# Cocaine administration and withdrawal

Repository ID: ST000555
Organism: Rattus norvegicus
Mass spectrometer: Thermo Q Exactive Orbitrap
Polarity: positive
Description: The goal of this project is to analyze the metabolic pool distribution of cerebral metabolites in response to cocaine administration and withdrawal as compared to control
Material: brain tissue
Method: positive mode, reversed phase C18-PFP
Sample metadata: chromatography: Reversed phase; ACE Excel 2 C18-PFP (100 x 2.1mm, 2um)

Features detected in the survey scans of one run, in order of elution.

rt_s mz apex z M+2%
76 153.1 3.5e5 - -
76 259.1 3.1e5 1 -
76 124.1 2.9e5 - -
76 107.1 2.5e5 1 -
76 312.1 2.3e5 1 12
76 348.1 2.9e5 1 5
76 332.0 2.2e5 1 -
76 139.0 1.7e5 - -
77 353.7 3.1e5 1 7
77 330.7 2.3e5 - -
77 225.1 1.4e7 1 2
77 223.2 7.4e5 - -
77 241.1 5.5e5 1 3
77 448.8 4.4e5 1 5
77 162.1 2.8e5 - -
77 368.9 2.5e5 1 -
78 222.2 4.8e5 - -
78 288.8 2.8e5 1 -
78 268.1 2.0e5 - -
79 233.2 3.3e5 1 7
79 190.1 2.7e5 1 8
79 374.1 2.3e5 - -
79 186.1 5.0e6 1 1
79 429.8 5.9e5 1 3
79 488.7 3.3e5 1 -
79 375.0 2.2e5 - -
80 425.7 1.2e6 1 4
80 366.9 3.3e5 1 -
80 370.9 2.9e5 1 -
80 182.1 1.5e7 1 1
80 362.8 7.7e5 1 -
80 185.3 2.9e5 - -
80 245.1 1.0e6 1 -
80 362.2 1.9e5 - -
81 118.2 7.8e5 - -
81 344.1 3.0e5 1 -
81 326.0 2.5e5 1 -
81 196.1 6.0e5 1 17
82 119.1 6.2e5 1 -
82 136.1 3.1e5 - -
83 238.2 8.2e5 1 -
83 181.2 1.7e5 - -
84 145.1 7.1e5 - -
84 386.0 2.9e5 - -
84 164.2 2.1e5 - -
85 135.0 2.3e5 - -
85 152.1 2.0e5 - -
86 268.1 1.8e5 - -
86 423.8 1.6e5 1 -
87 252.2 5.6e5 1 -
87 538.0 3.7e5 - -
87 468.4 3.7e5 - -
87 501.1 3.2e5 1 -
87 86.2 2.7e5 1 -
87 503.1 2.3e5 1 16
87 132.1 2.5e7 1 1
87 262.8 8.8e5 1 -
87 276.0 2.8e5 1 -
87 262.0 1.7e5 - -
89 284.0 1.7e6 1 2
89 269.0 3.4e6 1 2
89 536.8 3.1e6 1 5
89 551.8 1.2e6 1 5
89 551.2 2.0e5 - -
89 279.0 1.7e5 - -
90 135.1 2.5e7 1 1
90 402.8 1.8e6 1 3
90 399.8 6.3e5 1 -
90 402.0 2.9e5 - -
90 89.2 2.2e5 - -
90 698.7 2.0e5 1 -
91 132.2 2.3e7 1 -
91 265.8 9.1e5 1 -
91 262.8 6.8e5 1 -
91 86.2 2.1e5 - -
93 159.1 5.6e5 1 6
94 126.2 3.2e5 1 -
94 310.2 2.5e5 1 7
95 294.1 3.7e6 1 3
96 180.2 5.7e5 - -
97 371.1 5.4e5 1 4
97 288.1 3.1e5 1 -
97 285.0 2.5e5 1 -
98 183.1 3.1e5 - -
100 198.1 3.1e5 - -
100 315.1 2.0e5 1 12
100 285.0 1.6e5 1 -
101 145.1 4.4e5 - -
102 423.3 2.3e5 - -
103 209.1 9.8e6 1 1
103 416.8 4.8e5 1 4
104 243.3 1.6e5 - -
105 249.1 1.7e5 - -
110 413.9 2.2e5 1 -
110 239.1 1.7e5 1 18
110 360.1 3.8e5 1 -
111 174.2 1.9e7 1 1
111 347.0 5.4e5 1 4
111 247.2 4.1e5 1 -
111 346.3 1.8e5 - -
